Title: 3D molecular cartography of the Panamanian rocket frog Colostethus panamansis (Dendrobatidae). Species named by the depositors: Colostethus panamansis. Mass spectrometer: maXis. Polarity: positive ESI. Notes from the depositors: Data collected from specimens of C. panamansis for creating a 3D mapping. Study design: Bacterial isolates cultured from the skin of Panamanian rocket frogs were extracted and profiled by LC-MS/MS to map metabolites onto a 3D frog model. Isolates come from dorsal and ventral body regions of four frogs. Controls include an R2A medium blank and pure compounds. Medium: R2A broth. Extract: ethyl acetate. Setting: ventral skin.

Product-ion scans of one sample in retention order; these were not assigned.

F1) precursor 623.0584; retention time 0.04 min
mz[125.9908]=49
mz[269.9363]=53
mz[289.9437]=84
mz[290.9299]=46
mz[291.9372]=46
mz[331.9526]=114
mz[351.9598]=101
mz[393.9714]=223
mz[413.9774]=159
mz[415.9704]=147
mz[455.9883]=200
mz[457.9809]=56
mz[475.9933]=220
mz[477.9880]=381
mz[478.9838]=55
mz[540.0062]=1000
mz[541.0063]=100
mz[558.0146]=361

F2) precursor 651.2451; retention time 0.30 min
mz[183.0751]=62
mz[337.1098]=1000
mz[338.1003]=111
mz[413.8686]=56
mz[433.7806]=51
mz[496.9622]=49
mz[540.0040]=49
mz[570.6589]=56
mz[622.0342]=299
mz[622.2276]=53

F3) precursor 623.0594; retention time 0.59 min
mz[289.9446]=58
mz[331.9541]=109
mz[351.9600]=75
mz[393.9707]=201
mz[413.9774]=145
mz[415.9730]=131
mz[455.9876]=170
mz[457.9816]=55
mz[475.9958]=217
mz[477.9897]=325
mz[478.9873]=57
mz[540.0073]=1000
mz[541.0091]=106
mz[558.0161]=303

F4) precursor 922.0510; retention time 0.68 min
mz[337.8786]=328
mz[440.9012]=283
mz[622.0231]=1000
mz[644.0129]=365
mz[661.6163]=422
mz[790.0002]=340
mz[797.5906]=459
mz[816.5471]=344
mz[836.8920]=287

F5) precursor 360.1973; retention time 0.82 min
mz[95.9179]=53
mz[105.0298]=382
mz[149.0569]=225
mz[163.0744]=1000
mz[164.0769]=154
mz[210.9322]=89
mz[226.8996]=62
mz[242.8533]=52
mz[250.0614]=77
mz[292.8507]=55
mz[317.1679]=56
mz[320.8499]=70
mz[331.2214]=58
mz[336.8380]=71

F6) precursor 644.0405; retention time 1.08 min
mz[149.0611]=1000
mz[389.0210]=298
mz[454.8631]=328
mz[505.7016]=263
mz[509.1245]=275
mz[517.9990]=393
mz[533.8188]=370
mz[545.9873]=267
mz[602.0148]=447
mz[617.8687]=317

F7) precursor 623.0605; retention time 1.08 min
mz[289.9401]=58
mz[290.9245]=43
mz[331.9534]=122
mz[351.9604]=82
mz[353.9531]=42
mz[393.9694]=214
mz[395.9633]=45
mz[413.9771]=152
mz[415.9731]=124
mz[455.9880]=220
mz[457.9837]=51
mz[475.9935]=231
mz[477.9891]=384
mz[478.9921]=44
mz[540.0054]=1000
mz[541.0072]=120
mz[558.0168]=322

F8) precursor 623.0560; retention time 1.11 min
mz[287.9453]=46
mz[289.9445]=63
mz[291.9364]=44
mz[331.9538]=96
mz[333.9493]=43
mz[351.9614]=78
mz[353.9540]=47
mz[393.9698]=234
mz[413.9766]=124
mz[415.9703]=140
mz[455.9869]=191
mz[475.9946]=216
mz[477.9905]=359
mz[478.9859]=55
mz[540.0051]=1000
mz[541.0081]=141
mz[558.0147]=315

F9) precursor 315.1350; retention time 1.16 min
mz[105.0333]=694
mz[131.0047]=35
mz[149.0596]=1000
mz[149.0942]=56
mz[150.0621]=103
mz[185.9469]=35
mz[189.0504]=46
mz[189.8729]=29
mz[257.8834]=37
mz[260.9519]=31
mz[288.9133]=35

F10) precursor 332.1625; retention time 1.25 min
mz[96.0584]=17
mz[104.9750]=22
mz[105.0320]=277
mz[106.0380]=49
mz[149.0256]=17
mz[149.0589]=1000
mz[150.0621]=145
mz[151.0731]=15
mz[222.8762]=15
mz[226.8938]=18
mz[251.8295]=14
mz[292.0170]=19
mz[298.9143]=13
mz[303.1831]=16
mz[303.8717]=18
mz[315.8865]=14

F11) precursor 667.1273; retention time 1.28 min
mz[231.1635]=19
mz[321.9288]=23
mz[337.0734]=18
mz[385.8014]=18
mz[415.9847]=26
mz[416.9643]=28
mz[478.0028]=38
mz[540.0075]=118
mz[553.7504]=19
mz[558.0060]=25
mz[622.0325]=1000
mz[623.0294]=226
mz[630.6881]=26

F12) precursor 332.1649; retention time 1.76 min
mz[101.0552]=14
mz[105.0331]=172
mz[106.0349]=22
mz[149.0593]=1000
mz[150.0624]=161
mz[151.0632]=19
mz[204.8345]=15
mz[270.0764]=17
mz[270.9356]=18
mz[279.8591]=15
mz[310.9595]=18
mz[311.9142]=14

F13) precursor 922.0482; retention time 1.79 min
mz[140.0656]=324
mz[319.8609]=431
mz[547.7393]=395
mz[581.8270]=436
mz[622.0381]=960
mz[643.9979]=1000
mz[645.0156]=387
mz[668.7377]=546
mz[679.0081]=333
mz[690.6433]=347
mz[739.7720]=298
mz[789.9880]=747

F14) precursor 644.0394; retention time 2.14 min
mz[149.0473]=843
mz[280.8170]=686
mz[359.9953]=765
mz[515.9760]=1000
mz[537.6719]=941

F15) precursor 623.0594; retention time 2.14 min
mz[289.9439]=65
mz[290.9279]=46
mz[331.9531]=92
mz[351.9628]=86
mz[393.9710]=196
mz[395.9650]=47
mz[413.9803]=155
mz[415.9754]=136
mz[455.9879]=175
mz[457.9811]=48
mz[475.9979]=201
mz[477.9926]=422
mz[540.0095]=1000
mz[541.0117]=94
mz[558.0178]=292

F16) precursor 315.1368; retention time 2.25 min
mz[104.8658]=28
mz[104.9903]=40
mz[105.0117]=57
mz[105.0330]=301
mz[106.0383]=116
mz[149.0591]=1000
mz[150.0616]=145
mz[201.0165]=33
mz[215.0583]=30

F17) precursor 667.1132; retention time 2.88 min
mz[248.9822]=26
mz[457.9008]=18
mz[475.9895]=25
mz[540.0035]=132
mz[558.0205]=27
mz[602.9043]=18
mz[621.4944]=17
mz[621.9523]=42
mz[622.0294]=1000
mz[623.0306]=208
mz[624.0394]=24
mz[651.9927]=20

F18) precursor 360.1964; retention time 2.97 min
mz[105.0337]=1000
mz[149.0517]=90
mz[163.0750]=800
mz[164.0736]=138
mz[187.0397]=59
mz[187.1424]=51
mz[256.0788]=57
mz[294.9434]=85
mz[306.8770]=54
mz[314.9050]=76
mz[330.8220]=60
mz[331.2170]=69

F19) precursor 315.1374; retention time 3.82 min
mz[105.0318]=496
mz[106.0359]=32
mz[149.0587]=1000
mz[150.0614]=102
mz[178.9981]=34
mz[188.9448]=47
mz[215.0139]=33
mz[219.9347]=36
mz[234.8789]=28
mz[298.8469]=38

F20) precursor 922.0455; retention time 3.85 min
mz[281.9478]=626
mz[283.9690]=644
mz[454.9535]=617
mz[472.7422]=591
mz[500.3770]=774
mz[544.3917]=739
mz[622.0417]=1000
mz[623.0070]=591
mz[644.0239]=757
mz[645.0038]=652
mz[711.8043]=757
mz[789.6446]=617

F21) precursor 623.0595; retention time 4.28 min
mz[289.9409]=65
mz[290.9290]=65
mz[329.9564]=61
mz[331.9506]=99
mz[351.9619]=70
mz[352.9418]=47
mz[353.9565]=52
mz[373.9632]=47
mz[393.9696]=231
mz[413.9773]=150
mz[415.9727]=123
mz[455.9878]=192
mz[457.9829]=68
mz[475.9941]=246
mz[477.9888]=389
mz[478.9792]=47
mz[540.0069]=1000
mz[541.0086]=132
mz[558.0167]=363

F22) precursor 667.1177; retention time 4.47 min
mz[149.0529]=23
mz[288.9372]=22
mz[310.9623]=20
mz[357.0123]=22
mz[382.8098]=21
mz[391.9776]=37
mz[393.9682]=39
mz[413.9788]=31
mz[435.9759]=26
mz[476.0001]=23
mz[478.0933]=27
mz[539.9998]=116
mz[540.0436]=57
mz[558.0216]=42
mz[622.0263]=1000
mz[622.1447]=23
mz[623.0436]=161
mz[624.0258]=35

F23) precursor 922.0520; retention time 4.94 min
mz[158.0242]=900
mz[338.9132]=767
mz[445.9411]=767
mz[790.0158]=1000

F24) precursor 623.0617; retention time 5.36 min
mz[269.9369]=55
mz[287.9478]=53
mz[289.9434]=81
mz[290.9266]=48
mz[331.9548]=141
mz[351.9589]=107
mz[353.9550]=73
mz[373.9662]=57
mz[393.9699]=197
mz[413.9783]=182
mz[415.9728]=209
mz[455.9876]=209
mz[457.9791]=62
mz[475.9929]=277
mz[477.9898]=408
mz[540.0062]=1000
mz[541.0084]=120
mz[558.0159]=387

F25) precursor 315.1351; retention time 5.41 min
mz[105.0097]=43
mz[105.0340]=563
mz[106.0366]=67
mz[149.0299]=98
mz[149.0607]=1000
mz[149.0886]=62
mz[150.0601]=155
mz[160.9947]=49
mz[197.0075]=58
mz[206.0454]=51
mz[217.8894]=37
mz[246.9594]=38
mz[269.8849]=57
mz[272.9984]=38
mz[281.9820]=51

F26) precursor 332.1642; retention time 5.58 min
mz[105.0326]=253
mz[106.0367]=24
mz[149.0581]=1000
mz[150.0623]=143
mz[151.0622]=38
mz[197.1445]=24
mz[210.9787]=25
mz[235.0156]=22
mz[268.0338]=22
mz[277.1110]=21

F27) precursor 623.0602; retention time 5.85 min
mz[289.9423]=76
mz[331.9530]=118
mz[333.9450]=55
mz[351.9579]=79
mz[353.9573]=48
mz[391.9740]=61
mz[393.9687]=237
mz[395.9657]=45
mz[413.9771]=106
mz[415.9709]=127
mz[455.9876]=174
mz[457.9804]=68
mz[475.9937]=225
mz[477.9898]=398
mz[478.9924]=45
mz[540.0068]=1000
mz[541.0089]=134
mz[558.0159]=385
mz[559.0164]=44

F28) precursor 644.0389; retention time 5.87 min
mz[149.0570]=1000
mz[150.0630]=391
mz[372.9739]=443
mz[470.7781]=343
mz[507.6775]=329
mz[570.7315]=424
mz[639.9605]=314

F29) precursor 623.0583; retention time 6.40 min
mz[287.9465]=51
mz[289.9449]=58
mz[331.9556]=112
mz[333.9485]=44
mz[351.9595]=59
mz[393.9713]=216
mz[395.9689]=48
mz[413.9777]=135
mz[415.9743]=148
mz[455.9873]=192
mz[457.9847]=70
mz[475.9941]=223
mz[477.9903]=395
mz[478.9819]=54
mz[540.0072]=1000
mz[541.0085]=127
mz[558.0177]=326

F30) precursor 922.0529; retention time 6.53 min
mz[259.0146]=376
mz[304.9643]=381
mz[387.2134]=1000
mz[591.9192]=386
mz[644.0095]=757
mz[687.8347]=434
mz[869.5030]=376
mz[919.9706]=429
